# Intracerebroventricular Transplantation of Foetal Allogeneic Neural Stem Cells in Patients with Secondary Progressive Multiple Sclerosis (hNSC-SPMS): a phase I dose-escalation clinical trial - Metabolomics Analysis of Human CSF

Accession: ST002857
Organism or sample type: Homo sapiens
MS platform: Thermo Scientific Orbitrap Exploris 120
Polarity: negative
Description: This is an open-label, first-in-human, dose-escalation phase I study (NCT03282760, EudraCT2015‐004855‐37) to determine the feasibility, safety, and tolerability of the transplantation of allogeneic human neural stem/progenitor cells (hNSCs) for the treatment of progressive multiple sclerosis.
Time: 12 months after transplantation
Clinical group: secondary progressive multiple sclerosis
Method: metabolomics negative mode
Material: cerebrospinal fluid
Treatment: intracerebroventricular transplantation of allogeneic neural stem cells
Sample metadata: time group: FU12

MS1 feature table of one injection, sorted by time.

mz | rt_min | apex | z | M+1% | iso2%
117.056 | 2.92 | 8.4e4 | - | - | -
830.591 | 2.92 | 8.1e4 | - | - | -
371.066 | 2.93 | 1.1e6 | 1 | 31 | -
748.147 | 2.93 | 9.6e5 | 1 | 52 | 40
498.093 | 2.93 | 8.7e5 | - | - | -
929.133 | 2.93 | 5.5e5 | 1 | 64 | 66
500.089 | 2.93 | 5.3e5 | - | - | -
524.112 | 2.93 | 5.2e5 | - | - | -
954.123 | 2.93 | 2.8e5 | 1 | 79 | -
312.172 | 2.93 | 2.3e5 | - | - | -
172.958 | 2.93 | 2.0e5 | - | - | -
739.103 | 2.93 | 1.9e5 | - | - | -
647.110 | 2.93 | 1.6e5 | - | - | -
956.150 | 2.93 | 1.5e5 | 1 | 82 | -
881.083 | 2.93 | 1.3e5 | - | - | -
337.205 | 2.93 | 1.2e5 | - | - | -
403.325 | 2.93 | 9.8e4 | - | - | -
221.067 | 2.93 | 8.3e4 | - | - | -
614.358 | 2.93 | 8.2e4 | - | - | -
141.017 | 2.93 | 1.3e6 | - | - | -
275.054 | 2.93 | 3.2e5 | - | - | -
277.051 | 2.93 | 1.7e5 | - | - | -
165.019 | 2.93 | 1.5e5 | - | - | -
167.837 | 2.93 | 1.2e5 | - | - | -
419.151 | 2.93 | 1.2e5 | - | - | -
327.254 | 2.93 | 1.1e5 | - | - | -
169.834 | 2.93 | 8.6e4 | - | - | -
375.025 | 2.93 | 7.9e4 | - | - | -
525.201 | 2.93 | 7.7e4 | - | - | -
179.035 | 2.93 | 7.6e4 | - | - | -
353.200 | 2.93 | 7.0e4 | - | - | -
136.892 | 2.94 | 5.7e5 | - | - | -
135.895 | 2.94 | 2.4e5 | - | - | -
277.184 | 2.94 | 1.2e5 | - | - | -
502.087 | 2.94 | 9.6e4 | - | - | -
917.060 | 2.94 | 9.3e4 | - | - | -
133.992 | 2.94 | 8.4e4 | - | - | -
871.163 | 2.94 | 8.1e4 | - | - | -
194.906 | 2.94 | 8.1e4 | - | - | -
893.101 | 2.94 | 7.6e4 | - | - | -
93.001 | 2.94 | 6.9e4 | - | - | -
421.148 | 2.94 | 6.8e4 | - | - | -
499.090 | 2.94 | 1.4e6 | - | - | -
366.269 | 2.94 | 5.4e5 | - | - | -
248.080 | 2.94 | 4.1e5 | - | - | -
838.161 | 2.94 | 2.1e5 | 1 | 54 | 43
425.071 | 2.94 | 1.4e5 | - | - | -
477.075 | 2.94 | 9.3e4 | - | - | -
393.278 | 2.94 | 9.0e4 | - | - | -
201.957 | 2.94 | 9.0e4 | - | - | -
118.970 | 2.94 | 7.3e4 | - | - | -
639.128 | 2.94 | 6.8e4 | - | - | -
685.116 | 2.95 | 9.1e5 | 1 | 55 | 39
391.306 | 2.95 | 7.7e5 | 1 | 27 | -
811.142 | 2.95 | 6.4e5 | 1 | 63 | 81
391.315 | 2.95 | 6.2e5 | - | - | -
134.866 | 2.95 | 4.9e5 | - | - | -
417.341 | 2.95 | 3.7e5 | - | - | -
653.144 | 2.95 | 1.9e5 | - | - | -
101.024 | 2.95 | 1.7e5 | - | - | -
241.072 | 2.95 | 1.2e5 | - | - | -
217.854 | 2.95 | 1.1e5 | - | - | -
298.156 | 2.95 | 9.7e4 | - | - | -
876.507 | 2.95 | 9.0e4 | - | - | -
255.088 | 2.95 | 8.7e4 | - | - | -
372.120 | 2.95 | 6.8e4 | - | - | -
731.067 | 2.95 | 3.9e5 | 1 | 68 | 58
844.607 | 2.95 | 3.2e5 | - | - | -
595.102 | 2.95 | 2.6e5 | 1 | 62 | 43
884.112 | 2.95 | 1.4e5 | 1 | 66 | 55
93.021 | 2.95 | 1.4e5 | - | - | -
933.129 | 2.95 | 1.4e5 | - | - | -
656.124 | 2.95 | 9.8e4 | - | - | -
92.928 | 2.95 | 8.3e4 | - | - | -
599.078 | 2.95 | 7.8e4 | - | - | -
291.200 | 2.95 | 7.1e4 | - | - | -
132.868 | 2.96 | 1.4e6 | - | - | -
857.093 | 2.96 | 5.6e5 | 1 | 76 | 83
821.116 | 2.96 | 4.5e5 | 1 | 68 | 50
655.123 | 2.96 | 1.2e5 | - | - | -
825.112 | 2.96 | 1.2e5 | - | - | -
157.123 | 2.96 | 1.0e5 | - | - | -
774.205 | 2.96 | 7.0e4 | - | - | -
475.132 | 2.96 | 1.4e6 | 1 | 34 | 20
535.153 | 2.96 | 4.3e5 | 1 | 34 | -
136.863 | 2.96 | 3.4e5 | - | - | -
723.107 | 2.96 | 1.0e5 | - | - | -
631.079 | 2.96 | 9.8e4 | - | - | -
686.170 | 2.96 | 9.5e5 | - | - | -
511.108 | 2.96 | 8.1e5 | 1 | 33 | 47
749.166 | 2.96 | 5.4e5 | 1 | 39 | 13
368.266 | 2.96 | 1.9e5 | - | - | -
538.127 | 2.96 | 1.2e5 | - | - | -
160.937 | 2.96 | 1.2e5 | - | - | -
377.300 | 2.96 | 1.0e5 | - | - | -
728.176 | 2.96 | 1.0e5 | - | - | -
801.108 | 2.97 | 4.5e5 | - | - | -
732.176 | 2.97 | 4.1e5 | 1 | 44 | 18
166.994 | 2.97 | 2.4e5 | - | - | -
726.178 | 2.97 | 2.1e5 | - | - | -
748.191 | 2.97 | 1.8e5 | - | - | -
688.168 | 2.97 | 1.3e5 | - | - | -
773.204 | 2.97 | 1.1e5 | - | - | -
655.141 | 2.97 | 7.6e4 | - | - | -
100.934 | 2.97 | 7.7e4 | - | - | -
94.981 | 2.98 | 1.5e5 | - | - | -
161.914 | 2.98 | 1.3e5 | - | - | -
110.976 | 2.98 | 7.3e4 | - | - | -
463.096 | 2.98 | 1.7e5 | - | - | -
82.954 | 2.98 | 1.5e5 | - | - | -
707.076 | 2.98 | 1.2e5 | - | - | -
709.074 | 2.98 | 8.0e4 | - | - | -
721.128 | 2.99 | 1.4e6 | 1 | 41 | 71
299.026 | 2.99 | 7.2e5 | - | - | -
445.085 | 2.99 | 5.9e5 | 1 | 25 | 15
374.044 | 2.99 | 4.9e5 | - | - | -
748.146 | 2.99 | 4.1e5 | - | - | -
687.168 | 2.99 | 3.7e5 | - | - | -
375.042 | 2.99 | 3.6e5 | 1 | 14 | -
749.147 | 2.99 | 3.2e5 | 1 | 65 | -
802.109 | 2.99 | 2.6e5 | - | - | -
300.026 | 2.99 | 2.1e5 | - | - | -
315.058 | 2.99 | 1.8e5 | - | - | -
727.179 | 2.99 | 1.4e5 | - | - | -
731.157 | 2.99 | 1.4e5 | - | - | -
671.118 | 2.99 | 1.2e5 | - | - | -
505.052 | 2.99 | 1.1e5 | - | - | -
507.085 | 2.99 | 1.1e5 | - | - | -
168.989 | 2.99 | 1.1e5 | - | - | -
870.165 | 2.99 | 1.0e5 | - | - | -
301.023 | 2.99 | 9.9e4 | - | - | -
809.163 | 2.99 | 9.9e4 | - | - | -
519.104 | 2.99 | 9.2e4 | - | - | -
576.106 | 2.99 | 8.2e4 | - | - | -
128.933 | 2.99 | 7.6e4 | - | - | -
898.153 | 2.99 | 6.7e4 | - | - | -
141.017 | 2.99 | 1.3e6 | 1 | 4 | -
389.077 | 2.99 | 3.0e5 | 1 | 28 | -
209.013 | 2.99 | 2.9e5 | - | - | -
387.097 | 2.99 | 1.0e5 | - | - | -
167.020 | 2.99 | 9.6e4 | - | - | -
119.933 | 2.99 | 9.1e4 | - | - | -
803.087 | 2.99 | 8.6e4 | - | - | -
174.887 | 2.99 | 7.0e4 | - | - | -
391.262 | 3.00 | 3.5e5 | 1 | 22 | 46
416.310 | 3.00 | 2.9e5 | 1 | 14 | -
431.069 | 3.00 | 1.3e5 | - | - | -
171.139 | 3.00 | 8.9e4 | - | - | -
266.151 | 3.00 | 7.1e4 | - | - | -
778.560 | 3.00 | 6.7e4 | - | - | -
267.233 | 3.00 | 5.2e5 | 1 | 22 | -
401.291 | 3.00 | 1.5e5 | 1 | 35 | -
810.163 | 3.00 | 6.9e4 | - | - | -
367.262 | 3.01 | 1.0e6 | - | - | -
415.307 | 3.01 | 9.8e5 | - | - | -
126.965 | 3.01 | 5.8e5 | - | - | -
87.009 | 3.01 | 2.0e5 | - | - | -
897.153 | 3.01 | 1.6e5 | - | - | -
631.079 | 3.01 | 1.3e5 | - | - | -
869.164 | 3.01 | 1.1e5 | - | - | -
871.165 | 3.01 | 9.0e4 | - | - | -
806.105 | 3.01 | 7.9e4 | - | - | -
379.262 | 3.01 | 2.9e5 | - | - | -
381.259 | 3.01 | 1.2e5 | - | - | -
377.290 | 3.01 | 1.2e5 | - | - | -
377.299 | 3.01 | 9.7e4 | - | - | -
645.130 | 3.01 | 9.1e4 | - | - | -
934.129 | 3.01 | 7.7e4 | - | - | -
403.306 | 3.02 | 5.9e5 | 1 | 20 | -
857.093 | 3.02 | 4.7e5 | 1 | 73 | 88
795.147 | 3.02 | 1.0e5 | 1 | 58 | -
160.937 | 3.02 | 1.2e5 | - | - | -
885.113 | 3.02 | 1.0e5 | - | - | -
71.014 | 3.02 | 8.4e4 | - | - | -
746.118 | 3.02 | 8.0e4 | - | - | -
862.088 | 3.02 | 7.5e4 | - | - | -
809.134 | 3.03 | 1.0e5 | - | - | -
138.860 | 3.03 | 8.8e4 | - | - | -
808.157 | 3.03 | 9.5e4 | - | - | -
509.064 | 3.04 | 1.1e6 | 1 | 30 | 23
539.093 | 3.04 | 6.1e5 | 1 | 37 | 29
567.088 | 3.04 | 5.3e5 | 1 | 46 | 26
304.964 | 3.04 | 4.6e5 | - | - | -
725.126 | 3.04 | 3.9e5 | 1 | 32 | -
437.025 | 3.04 | 2.6e5 | - | - | -
884.112 | 3.04 | 1.8e5 | - | - | -
701.164 | 3.04 | 1.5e5 | - | - | -
732.135 | 3.04 | 1.3e5 | 1 | 55 | -
564.089 | 3.04 | 1.2e5 | - | - | -
700.146 | 3.04 | 1.1e5 | - | - | -
214.859 | 3.04 | 8.2e4 | - | - | -
671.154 | 3.05 | 8.1e5 | 1 | 60 | 37
603.086 | 3.05 | 5.3e5 | 1 | 39 | 30
727.075 | 3.05 | 3.4e5 | 1 | 59 | -
599.060 | 3.05 | 2.3e5 | 1 | 49 | 41
453.037 | 3.05 | 1.8e5 | - | - | -
88.004 | 3.05 | 1.8e5 | - | - | -
248.582 | 3.05 | 1.8e5 | - | - | -
467.054 | 3.05 | 1.1e5 | - | - | -
886.111 | 3.05 | 1.0e5 | - | - | -
699.149 | 3.05 | 9.6e4 | - | - | -
696.149 | 3.05 | 8.9e4 | - | - | -
119.035 | 3.05 | 6.9e4 | - | - | -
598.081 | 3.05 | 6.5e5 | - | - | -
726.106 | 3.05 | 4.0e5 | 1 | 50 | 24
750.127 | 3.05 | 1.9e5 | 1 | 61 | -
600.078 | 3.05 | 1.8e5 | - | - | -
579.042 | 3.05 | 1.2e5 | - | - | -
805.067 | 3.05 | 1.1e5 | - | - | -
747.116 | 3.05 | 9.8e4 | - | - | -
723.108 | 3.05 | 8.9e5 | 1 | 62 | -
688.114 | 3.05 | 2.1e5 | 1 | 51 | -
596.102 | 3.05 | 1.9e5 | 1 | 60 | -
655.068 | 3.05 | 1.3e5 | 1 | 60 | -
654.086 | 3.05 | 8.0e4 | - | - | -
789.145 | 3.06 | 1.2e6 | 1 | 62 | 44
806.134 | 3.06 | 7.8e5 | 1 | 55 | 58
821.117 | 3.06 | 4.7e5 | 1 | 72 | 65
298.046 | 3.06 | 2.5e5 | - | - | -
838.161 | 3.06 | 2.3e5 | 1 | 55 | 52
580.071 | 3.06 | 1.3e5 | - | - | -
341.270 | 3.06 | 1.2e5 | - | - | -
811.142 | 3.06 | 8.9e5 | 1 | 62 | 73
661.125 | 3.06 | 2.5e5 | 1 | 40 | 58
796.148 | 3.06 | 2.0e5 | - | - | -
793.579 | 3.06 | 7.7e4 | - | - | -
524.136 | 3.06 | 7.0e4 | - | - | -
707.076 | 3.07 | 3.9e5 | 1 | 53 | 80
595.102 | 3.07 | 3.1e5 | - | - | -
797.145 | 3.07 | 2.7e5 | 1 | 55 | -
795.147 | 3.07 | 2.5e5 | - | - | -
917.060 | 3.07 | 2.0e5 | - | - | -
881.083 | 3.07 | 2.0e5 | 1 | 81 | 82
535.153 | 3.07 | 1.9e5 | - | - | -
919.058 | 3.07 | 1.5e5 | 1 | 59 | -
127.897 | 3.07 | 1.1e5 | - | - | -
734.095 | 3.07 | 9.4e4 | - | - | -
241.217 | 3.07 | 8.9e4 | - | - | -
315.058 | 3.07 | 8.5e4 | - | - | -
291.200 | 3.07 | 8.3e4 | - | - | -
759.171 | 3.07 | 8.1e4 | - | - | -
810.133 | 3.07 | 7.4e4 | - | - | -
775.165 | 3.07 | 7.2e4 | - | - | -
725.105 | 3.07 | 7.9e5 | - | - | -
669.121 | 3.07 | 7.8e5 | 1 | 50 | 40
599.078 | 3.07 | 5.0e5 | - | - | -
579.070 | 3.07 | 2.5e5 | - | - | -
309.174 | 3.07 | 8.6e4 | - | - | -
150.009 | 3.07 | 6.7e4 | - | - | -
752.124 | 3.08 | 9.9e4 | 1 | 62 | -
465.144 | 3.08 | 7.7e4 | - | - | -
431.033 | 3.08 | 1.3e5 | 1 | 39 | -
869.165 | 3.09 | 7.3e4 | 1 | 66 | -
240.081 | 3.09 | 7.3e4 | - | - | -
376.297 | 3.09 | 6.4e5 | 1 | 10 | -
126.905 | 3.09 | 6.2e5 | - | - | -
155.002 | 3.09 | 5.6e5 | - | - | -
534.409 | 3.09 | 5.2e5 | - | - | -
523.134 | 3.09 | 2.5e5 | - | - | -
524.112 | 3.09 | 2.3e5 | - | - | -
818.592 | 3.09 | 2.0e5 | 1 | 53 | -
393.296 | 3.09 | 9.8e4 | - | - | -
465.307 | 3.09 | 9.7e4 | - | - | -
611.383 | 3.09 | 8.9e4 | 1 | 52 | -
535.402 | 3.09 | 8.3e4 | - | - | -
142.020 | 3.09 | 8.2e4 | - | - | -
594.376 | 3.09 | 8.1e4 | - | - | -
474.388 | 3.09 | 7.8e4 | - | - | -
876.506 | 3.09 | 7.8e4 | - | - | -
523.062 | 3.09 | 1.9e5 | 1 | 38 | 33
449.294 | 3.09 | 1.4e5 | - | - | -
349.055 | 3.09 | 8.2e4 | - | - | -
225.062 | 3.10 | 1.6e5 | - | - | -
314.082 | 3.10 | 1.6e5 | - | - | -
446.139 | 3.10 | 1.2e5 | - | - | -
103.040 | 3.10 | 9.9e4 | - | - | -
857.093 | 3.10 | 1.4e6 | 1 | 77 | 82
141.017 | 3.10 | 1.3e6 | - | - | -
157.123 | 3.10 | 2.7e5 | - | - | -
745.118 | 3.10 | 2.1e5 | 1 | 43 | 43
792.576 | 3.10 | 2.0e5 | - | - | -
781.094 | 3.10 | 1.4e5 | 1 | 60 | 73
129.056 | 3.10 | 1.2e5 | - | - | -
655.068 | 3.10 | 7.4e4 | - | - | -
357.014 | 3.10 | 7.1e4 | - | - | -
65.015 | 3.11 | 8.4e5 | - | - | -
242.176 | 3.11 | 7.9e5 | 1 | 11 | -
821.117 | 3.11 | 7.2e5 | 1 | 64 | 61
80.917 | 3.11 | 4.4e5 | - | - | -
803.106 | 3.11 | 3.0e5 | - | - | -
884.112 | 3.11 | 2.7e5 | 1 | 73 | 61
805.105 | 3.11 | 1.7e5 | - | - | -
201.957 | 3.11 | 1.5e5 | - | - | -
299.044 | 3.11 | 1.4e5 | - | - | -
160.937 | 3.11 | 1.1e5 | - | - | -
149.061 | 3.11 | 8.6e4 | - | - | -
447.136 | 3.11 | 8.3e4 | - | - | -
158.912 | 3.11 | 7.4e4 | - | - | -
329.288 | 3.11 | 7.4e4 | - | - | -
372.294 | 3.11 | 7.2e4 | - | - | -
91.022 | 3.11 | 7.6e5 | 1 | 5 | -
221.121 | 3.11 | 6.3e5 | 1 | 14 | -
445.139 | 3.11 | 4.5e5 | - | - | -
371.066 | 3.11 | 4.3e5 | 1 | 26 | 16
505.052 | 3.11 | 1.3e5 | - | - | -
366.222 | 3.11 | 1.0e5 | - | - | -
389.076 | 3.11 | 9.5e4 | - | - | -
316.075 | 3.11 | 8.5e4 | - | - | -
121.030 | 3.11 | 8.0e4 | - | - | -
392.317 | 3.11 | 7.4e4 | - | - | -
421.095 | 3.11 | 7.1e4 | - | - | -
379.262 | 3.12 | 1.4e6 | 1 | 20 | 34
299.026 | 3.12 | 9.7e5 | - | - | -
224.028 | 3.12 | 9.5e5 | 1 | 6 | 6
385.118 | 3.12 | 4.2e5 | 1 | 26 | 14
299.099 | 3.12 | 3.0e5 | - | - | -
423.074 | 3.12 | 2.1e5 | 1 | 31 | -
241.039 | 3.12 | 1.9e5 | - | - | -
505.106 | 3.12 | 1.8e5 | - | - | -
300.026 | 3.12 | 1.5e5 | - | - | -
463.096 | 3.12 | 1.3e5 | - | - | -
285.083 | 3.12 | 9.6e4 | - | - | -
481.061 | 3.12 | 9.1e4 | - | - | -
483.058 | 3.12 | 7.9e4 | - | - | -
795.551 | 3.12 | 6.9e4 | - | - | -
374.044 | 3.12 | 5.3e5 | 1 | 10 | 12
375.042 | 3.12 | 3.6e5 | 1 | 18 | -
491.359 | 3.12 | 2.3e5 | 1 | 33 | -
467.315 | 3.12 | 1.8e5 | - | - | -
519.104 | 3.12 | 1.6e5 | - | - | -
301.023 | 3.12 | 1.5e5 | - | - | -
315.082 | 3.12 | 1.1e5 | - | - | -
702.597 | 3.12 | 7.3e4 | - | - | -
551.130 | 3.13 | 4.8e5 | 1 | 38 | 29
153.869 | 3.13 | 7.5e4 | - | - | -
614.125 | 3.13 | 5.5e5 | 1 | 47 | 27
591.100 | 3.13 | 2.7e5 | 1 | 36 | -
389.040 | 3.13 | 1.9e5 | - | - | -
521.101 | 3.13 | 1.7e5 | - | - | -
112.955 | 3.13 | 9.3e4 | - | - | -
126.905 | 3.14 | 6.1e5 | - | - | -
368.266 | 3.14 | 3.2e5 | - | - | -
441.263 | 3.14 | 1.5e5 | - | - | -
311.296 | 3.14 | 1.5e5 | - | - | -
873.143 | 3.14 | 1.4e5 | 1 | 57 | -
599.526 | 3.14 | 1.3e5 | - | - | -
117.933 | 3.14 | 1.1e5 | - | - | -
799.069 | 3.14 | 1.1e5 | 1 | 55 | 74
872.145 | 3.14 | 1.0e5 | - | - | -
871.143 | 3.14 | 1.0e5 | - | - | -
340.203 | 3.14 | 9.6e4 | - | - | -
279.164 | 3.14 | 7.9e4 | - | - | -
631.078 | 3.14 | 8.6e5 | 1 | 51 | 75
595.102 | 3.14 | 8.5e5 | 1 | 55 | 31
417.341 | 3.14 | 7.2e5 | - | - | -
729.626 | 3.14 | 5.9e5 | 1 | 59 | 15
337.236 | 3.14 | 5.6e5 | 1 | 23 | -
275.054 | 3.14 | 5.2e5 | 1 | 9 | 47
341.174 | 3.14 | 4.9e5 | - | - | -
68.996 | 3.14 | 3.7e5 | - | - | -
658.097 | 3.14 | 2.1e5 | 1 | 61 | 45
161.914 | 3.14 | 2.1e5 | - | - | -
167.837 | 3.14 | 2.0e5 | - | - | -
536.381 | 3.14 | 1.9e5 | - | - | -
419.151 | 3.14 | 1.7e5 | - | - | -
323.220 | 3.14 | 1.4e5 | - | - | -
717.356 | 3.14 | 1.4e5 | - | - | -
721.128 | 3.14 | 1.2e5 | 1 | 43 | 56
613.560 | 3.14 | 1.1e5 | - | - | -
421.148 | 3.14 | 8.0e4 | - | - | -
679.547 | 3.14 | 7.6e4 | - | - | -
130.957 | 3.14 | 6.8e4 | - | - | -
511.473 | 3.14 | 9.4e5 | 1 | 34 | -
136.892 | 3.14 | 6.8e5 | - | - | -
561.438 | 3.14 | 2.2e5 | 1 | 36 | -
291.210 | 3.14 | 1.2e5 | - | - | -
137.892 | 3.14 | 1.1e5 | - | - | -
158.871 | 3.14 | 7.9e4 | - | - | -
495.318 | 3.15 | 4.0e5 | 1 | 28 | -
533.455 | 3.15 | 3.2e5 | 1 | 47 | -
99.926 | 3.15 | 2.7e5 | - | - | -
313.192 | 3.15 | 2.1e5 | - | - | -
301.238 | 3.15 | 1.6e5 | - | - | -
180.034 | 3.15 | 1.3e5 | - | - | -
485.271 | 3.15 | 1.0e5 | - | - | -
395.151 | 3.15 | 8.9e4 | - | - | -
119.933 | 3.15 | 8.4e4 | - | - | -
110.976 | 3.15 | 7.7e4 | - | - | -
80.917 | 3.15 | 4.6e5 | - | - | -
418.344 | 3.15 | 1.7e5 | - | - | -
791.375 | 3.15 | 1.6e5 | 1 | 55 | -
881.083 | 3.15 | 1.4e5 | 1 | 66 | 48
160.937 | 3.15 | 1.3e5 | - | - | -
315.189 | 3.15 | 1.1e5 | - | - | -
525.112 | 3.15 | 1.1e5 | - | - | -
789.036 | 3.16 | 5.1e5 | 1 | 81 | 57
927.340 | 3.16 | 3.6e5 | 1 | 80 | 66
717.105 | 3.16 | 2.8e5 | 1 | 61 | 49
955.121 | 3.16 | 8.6e4 | - | - | -
734.096 | 3.16 | 1.1e6 | 1 | 64 | 40
